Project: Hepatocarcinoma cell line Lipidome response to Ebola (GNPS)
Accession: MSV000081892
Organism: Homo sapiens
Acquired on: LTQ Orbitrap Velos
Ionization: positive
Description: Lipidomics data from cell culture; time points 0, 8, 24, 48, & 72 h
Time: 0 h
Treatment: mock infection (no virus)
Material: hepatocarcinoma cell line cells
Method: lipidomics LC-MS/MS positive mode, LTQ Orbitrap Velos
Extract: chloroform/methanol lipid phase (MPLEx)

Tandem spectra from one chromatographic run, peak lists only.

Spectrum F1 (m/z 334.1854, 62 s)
93.0810 57
95.0759 40
97.0695 225
99.1202 237
101.1208 240
109.1177 138
110.1484 53
111.1340 92
113.0979 241
115.0552 259
123.0948 106
131.1286 62
137.1139 47
139.0571 73
141.0611 109
143.1452 49
149.1490 125
159.0669 40
167.1388 97
169.1208 170
171.0699 193
186.9926 73
204.1463 122
215.2088 51
232.1948 51
243.1578 80
271.2043 61
274.2274 87
289.2476 44
298.1884 69
299.2862 195
316.3818 572
317.2017 999

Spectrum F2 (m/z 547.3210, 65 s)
123.0507 85
165.0988 68
169.0868 56
193.1577 97
237.1354 61
265.1606 86
267.1222 79
269.1628 67
303.0344 87
315.1297 57
333.2637 57
343.2237 141
357.2673 63
375.4083 66
377.2820 66
387.2969 67
401.2216 63
403.2115 60
413.2885 84
415.2346 104
417.2645 367
425.9070 75
427.2752 160
443.4478 59
449.1742 66
459.1738 227
473.4983 148
485.4454 80
487.2408 213
489.3930 142
501.3956 125
503.4116 90
511.3919 158
512.3199 335
529.2067 999
530.2990 685

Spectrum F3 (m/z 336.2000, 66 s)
85.1166 75
97.1238 90
115.0497 69
123.1536 82
131.0542 55
137.1280 55
178.0458 54
205.2306 49
206.1719 48
222.1841 132
248.2065 102
260.3045 54
269.1591 50
274.2592 55
276.1852 113
278.2322 136
285.1811 62
290.2311 109
292.2937 68
294.2341 62
300.3027 97
301.2755 96
318.1800 999
319.1332 215

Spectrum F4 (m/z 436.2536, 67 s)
97.1243 245
99.0385 345
101.1293 149
109.1289 107
113.0839 263
115.1454 85
123.1215 173
137.1589 135
141.1628 148
155.1432 68
157.0905 328
169.1118 70
197.0834 86
215.1833 81
231.1882 82
243.2398 67
248.2184 69
253.2213 65
276.2196 75
277.2219 66
292.2501 71
304.9207 118
306.1826 127
321.2274 72
335.1760 74
347.3494 114
373.3705 124
375.3470 118
376.3806 151
394.3677 68
399.3795 86
400.4059 167
401.3520 295
417.4366 563
418.3362 999
419.3040 631

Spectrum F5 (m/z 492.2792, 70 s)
111.0892 155
113.0636 197
115.1001 192
123.1017 351
127.1492 107
131.1217 109
141.1700 159
155.1599 105
157.0419 231
181.1798 185
183.1537 89
212.9881 153
225.2490 92
231.1357 97
248.2215 222
307.2063 98
319.2406 149
362.2106 788
375.2646 91
403.3519 126
404.3573 116
415.2276 201
417.2281 114
418.3310 119
425.3693 239
429.2579 113
431.4199 170
432.2272 342
439.3279 122
445.4131 124
456.6957 128
457.3725 418
473.5198 707
474.3316 999
475.3475 996
477.4054 98

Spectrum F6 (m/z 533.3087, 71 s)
185.1152 80
229.2369 94
255.2137 83
285.1421 121
291.2535 114
321.3091 72
325.3188 136
329.1149 106
341.1694 79
343.2492 179
347.1671 85
359.2903 81
360.2737 100
363.3123 118
387.2413 76
399.1750 82
403.3430 399
419.2302 114
431.2866 142
433.3188 96
435.1052 97
444.9946 101
456.2949 84
457.3332 170
459.2735 125
471.4403 135
473.3264 389
475.3505 232
487.3409 94
489.2902 142
497.4540 167
498.3814 291
515.2668 999
516.3384 574
521.9240 77
524.8813 401

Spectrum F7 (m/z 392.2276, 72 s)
95.0863 81
97.0810 190
99.0293 293
101.1076 117
109.0968 113
111.0318 145
113.0132 373
115.0959 214
123.1180 113
125.0767 79
127.1588 121
131.1529 95
139.1031 81
141.0935 142
149.0595 106
150.0808 80
157.1201 291
167.0885 101
169.1286 121
171.1587 107
203.0688 94
209.2252 70
227.0892 76
262.2640 66
304.3166 65
315.1980 65
329.3446 252
332.2436 146
333.2893 88
341.2530 106
346.3456 93
356.3027 188
357.1898 404
373.2887 275
374.2444 999
375.2664 829

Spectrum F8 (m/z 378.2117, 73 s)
93.1303 117
95.1311 194
97.1101 461
111.0476 264
113.0859 467
115.0384 706
117.0793 112
121.1628 72
123.0942 502
129.1323 72
131.0660 96
133.1152 96
138.1646 97
141.1610 344
142.1062 112
151.1028 103
153.0834 186
155.1015 87
157.1483 424
159.1908 158
173.1631 100
184.1567 77
191.0594 95
219.0674 86
231.2249 118
248.2085 627
290.1552 89
311.2101 80
318.2732 223
320.2448 87
327.1829 72
342.3278 159
343.3470 383
350.3575 81
360.2060 999
361.1688 634

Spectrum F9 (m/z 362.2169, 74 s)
113.1193 194
123.1528 81
141.0931 53
157.1040 166
181.1772 78
201.1757 41
232.1287 88
318.2813 50
327.2794 94
344.2094 198
345.2050 999

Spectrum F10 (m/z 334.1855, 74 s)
97.0797 344
101.0439 244
111.1221 215
113.0832 266
115.1441 316
123.1568 134
125.0517 96
141.1314 102
149.0410 172
155.1741 70
157.1385 251
165.1907 60
167.1988 141
169.1736 262
187.1780 96
204.2522 47
215.2361 83
229.2491 53
241.2044 81
243.1497 71
247.2650 58
267.2005 44
271.2329 98
274.2493 73
276.2977 51
278.2613 60
283.3140 47
288.2734 75
299.1335 298
316.3817 421
317.2686 999

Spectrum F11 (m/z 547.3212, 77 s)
137.1536 78
165.0944 102
169.1977 99
193.1265 80
227.0975 110
229.1703 102
245.2166 82
255.1428 104
257.1655 105
267.2392 88
270.2808 115
301.2566 107
311.2914 77
313.1019 125
343.2678 109
346.7103 85
405.2788 93
417.3138 795
427.2260 185
433.4079 104
446.4662 96
447.2578 74
459.3029 198
470.3628 129
471.3577 137
472.3791 90
473.2538 84
487.3970 250
488.3264 111
489.3983 267
503.4331 160
511.4576 133
512.4299 365
528.5955 291
529.4009 999
530.2896 489

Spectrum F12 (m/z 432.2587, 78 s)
97.0377 45
99.0616 54
111.1417 49
123.0719 56
127.1367 68
138.9978 42
152.8949 82
169.1201 61
187.2051 45
211.1490 49
213.1750 57
261.1246 41
262.9127 77
275.1487 69
293.1256 47
303.1234 72
305.1859 48
313.1320 81
318.9772 97
321.2375 53
333.3534 62
335.2461 59
343.3159 60
345.2779 81
359.3792 41
373.2389 137
387.2867 84
389.3565 109
391.1699 56
397.4630 163
398.3474 158
405.3286 72
414.3458 87
415.3055 999
416.3255 777
424.3007 88

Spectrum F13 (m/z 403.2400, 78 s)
123.1454 96
137.1742 95
179.1868 62
181.1017 81
182.9683 140
193.2362 46
197.1512 66
198.9220 55
211.2323 59
213.2723 72
255.2095 145
257.2421 73
263.2958 78
269.3147 52
271.1281 129
273.1587 47
283.2116 155
285.2638 67
289.2192 46
291.2975 49
303.2494 46
305.2590 141
315.2790 51
326.2544 131
329.2500 94
331.3602 61
343.1678 173
345.3638 53
357.3044 127
359.2151 150
367.3765 143
368.1881 78
375.3328 64
384.3162 179
385.2981 999
386.2549 587

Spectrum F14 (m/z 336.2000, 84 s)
97.0888 113
99.1274 56
113.1399 62
115.0786 95
121.1466 56
123.1337 90
131.1134 91
164.1993 142
189.1173 47
206.1772 49
222.1023 177
223.1382 49
245.2638 57
276.2339 93
277.2514 43
278.3487 101
285.2058 45
290.1992 60
294.1513 43
300.2761 75
301.2022 51
318.2189 999
319.2882 422

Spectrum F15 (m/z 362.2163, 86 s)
97.0976 266
101.1386 116
109.1330 41
113.0761 153
115.1379 112
123.1370 164
127.1460 68
141.1307 64
153.1241 47
157.1334 215
165.1615 42
232.2326 52
257.2586 43
275.2072 50
285.0509 45
295.3200 93
326.0317 52
327.3128 96
344.3213 255
345.2351 999

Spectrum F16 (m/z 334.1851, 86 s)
97.0816 299
99.1014 234
101.1368 263
111.1256 110
113.1155 230
115.1042 185
124.1074 48
131.0617 67
137.1707 46
139.1692 50
140.9440 76
143.0082 47
149.1410 165
155.1914 76
157.1775 190
167.1559 197
169.1187 276
171.1578 158
181.0213 56
199.2090 60
215.1806 106
234.0735 45
238.2137 49
239.1179 51
241.0753 55
246.2036 52
257.1581 48
271.0827 180
274.2401 141
275.2106 52
298.0999 60
299.1561 156
315.3085 71
316.2718 688
317.2328 999
326.1128 85

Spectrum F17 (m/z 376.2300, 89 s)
97.1345 137
99.0372 382
101.0800 65
111.1341 53
113.1229 100
115.0224 96
123.1378 121
125.0970 43
141.0414 52
157.0732 469
169.2168 85
171.1885 44
181.1213 56
183.1678 55
271.1850 43
299.1689 65
341.1464 413
357.3592 56
358.2315 192
359.2066 999

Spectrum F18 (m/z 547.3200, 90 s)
195.1916 103
221.0899 70
243.1020 79
263.2372 65
269.1757 73
299.2281 78
311.3705 93
317.2277 86
319.2583 90
327.2369 91
339.1672 66
343.2220 105
357.2835 90
365.2394 65
373.2410 177
374.3950 78
377.3824 143
379.3364 75
405.1857 144
417.3322 551
427.2935 173
443.3509 70
449.2162 65
453.3445 110
459.3173 118
471.3710 86
473.3700 101
485.4074 140
487.4446 208
489.4241 161
501.4741 86
511.3488 114
512.3835 304
528.7290 186
529.4031 999
530.3625 501

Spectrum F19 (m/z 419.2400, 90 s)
97.0644 620
99.0440 552
109.0651 585
113.0593 490
121.1022 450
123.0408 999
141.9691 420
145.8337 343
159.1379 447
177.0609 431
203.0631 458
405.9923 435

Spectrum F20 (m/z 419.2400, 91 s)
99.0946 68
101.1112 40
111.0535 59
123.0275 116
127.1508 45
185.2217 46
193.1882 45
213.1473 90
249.2117 72
257.2188 55
287.1668 59
289.2063 91
299.2028 44
303.1901 50
305.3523 77
313.2741 62
319.2816 68
321.2618 81
323.1752 62
341.3007 45
355.3088 57
359.2875 229
361.2811 96
363.3991 62
373.2577 138
375.3171 101
383.2937 310
384.2775 134
400.3722 119
401.3124 999
402.2689 416

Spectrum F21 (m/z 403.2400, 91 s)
99.0047 63
123.1269 76
124.0648 65
148.9665 82
165.1601 55
191.0682 70
197.1868 85
199.0427 68
209.0695 81
235.1876 57
249.1314 50
255.2391 165
271.2469 176
283.2827 123
285.2089 58
287.2594 49
305.2393 86
313.2717 50
315.1295 122
325.2829 61
326.2641 138
329.2989 167
340.2942 53
341.3217 75
343.2465 261
345.3222 82
347.2368 48
357.3820 78
359.3651 97
361.4039 94
367.3179 249
368.3463 84
375.4383 61
384.4529 188
385.3212 999
386.2942 791

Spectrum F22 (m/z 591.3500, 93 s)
123.1279 72
197.1707 89
211.1096 83
247.1432 83
329.3189 82
333.1779 102
345.2752 115
377.2349 122
401.4272 80
403.3418 74
419.3352 93
429.7385 81
433.2610 93
437.2121 75
449.1514 84
461.3109 546
471.2870 80
475.3710 77
477.3818 76
489.5860 75
493.2023 226
503.4571 134
514.5410 75
515.4483 106
517.3666 80
528.4436 96
531.3351 263
532.5125 83
533.3773 338
545.4439 98
555.2679 93
556.3613 101
559.4443 110
572.4442 219
573.4332 999
574.4205 252

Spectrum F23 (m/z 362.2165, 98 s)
95.0377 105
97.0902 197
99.0331 304
111.1099 111
113.0527 201
115.1361 109
123.1196 141
157.0356 175
181.2185 90
213.1561 52
215.1328 50
232.2957 104
239.2936 40
295.2836 63
316.1868 40
326.3812 50
327.3338 146
343.2006 74
344.3146 394
345.1907 999

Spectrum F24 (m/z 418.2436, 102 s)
99.1035 141
123.1230 149
135.1411 62
155.1320 48
171.1498 47
191.1743 56
193.1538 48
197.1565 49
208.0633 50
215.1164 50
217.1146 59
249.1826 92
261.3262 74
269.3036 51
281.1745 47
289.3137 100
291.0408 47
299.1781 68
305.1561 99
313.2670 71
315.3098 54
319.2363 72
331.2356 53
341.2744 52
345.2563 74
357.2536 55
359.1935 312
361.2752 115
363.1633 87
373.1911 156
375.3387 130
383.3581 84
384.2452 123
391.2455 72
401.2522 999
402.2742 447

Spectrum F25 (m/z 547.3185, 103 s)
123.1016 92
177.1411 71
227.1680 103
237.2516 71
259.2154 79
283.1621 74
285.0610 70
289.3088 72
299.2962 70
313.0985 86
341.1640 120
357.2736 81
359.2958 77
387.2531 77
415.1842 128
417.3189 537
419.3048 91
427.3397 75
433.3081 70
443.1075 133
449.0871 86
459.3017 152
471.3987 73
473.2621 138
485.5880 106
487.1433 212
489.3708 222
499.3406 82
501.5631 113
503.3636 138
511.4772 198
512.3673 293
515.3848 78
528.4463 203
529.3347 999
530.2982 559

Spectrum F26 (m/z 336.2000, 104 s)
99.0588 47
101.1388 48
113.0648 51
115.1077 62
121.1362 50
131.1113 95
137.0981 46
138.0848 51
164.1512 97
218.2538 62
222.2190 155
248.2674 87
273.0216 84
276.3472 64
277.2361 42
278.1711 139
285.1974 57
290.1969 44
291.2826 57
300.2477 69
301.2345 44
318.1886 999
319.1652 240

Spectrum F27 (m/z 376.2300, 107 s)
97.1331 122
99.0591 363
109.0861 44
111.1472 50
113.1533 104
115.1473 52
123.1470 84
125.0988 53
127.0612 66
141.1147 41
153.0695 45
155.1023 56
157.0706 429
169.1419 85
171.0965 52
181.1644 45
215.1790 51
299.1765 74
301.2009 54
340.3430 52
341.2167 443
358.2627 220
359.1925 999

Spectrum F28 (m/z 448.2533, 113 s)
97.1171 163
99.0204 241
111.1524 115
113.1421 174
115.0162 183
121.1405 58
123.0486 173
125.1156 126
127.0685 72
137.1364 82
139.1461 62
141.1629 144
155.0320 77
157.0421 144
165.0873 56
169.1779 417
171.1071 74
179.1771 58
187.0829 105
203.1655 57
204.1706 134
227.2349 54
229.1780 64
243.1815 77
301.1957 148
318.3294 432
321.2873 53
371.2394 183
381.2527 128
386.4050 62
395.2119 70
397.2770 108
413.3034 413
429.3922 111
430.3054 355
431.2373 999

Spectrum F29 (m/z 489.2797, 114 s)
123.1333 102
211.1130 49
227.1241 49
269.1738 60
285.2160 64
297.1865 74
303.1082 70
312.9100 95
327.2262 55
331.0979 60
341.2800 66
349.2401 49
357.1847 114
359.3036 130
361.3229 56
373.4131 48
383.4730 64
385.3471 86
391.3806 70
395.4477 69
401.4207 79
412.3120 103
415.3313 63
425.3307 65
427.3195 68
429.2401 152
431.2506 137
443.3123 117
445.2759 53
453.2751 81
454.2813 160
469.8722 66
471.3012 999
472.2675 674
477.9888 51
480.8730 463

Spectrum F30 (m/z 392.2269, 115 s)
97.0169 245
99.0279 312
109.0717 112
113.1376 288
115.1202 227
123.1510 157
125.1015 82
127.1165 160
131.0706 58
137.1303 63
139.1147 78
141.1535 58
149.1647 133
153.1609 111
157.0442 270
165.1307 58
167.1898 71
169.1877 75
181.1988 56
185.1861 61
262.2536 117
279.2746 64
280.1663 69
303.1670 56
304.3500 59
315.2959 65
325.2614 63
329.2572 107
332.3291 176
334.3384 85
341.2481 124
346.3073 104
357.3036 283
373.3843 248
374.2798 999
375.1574 889
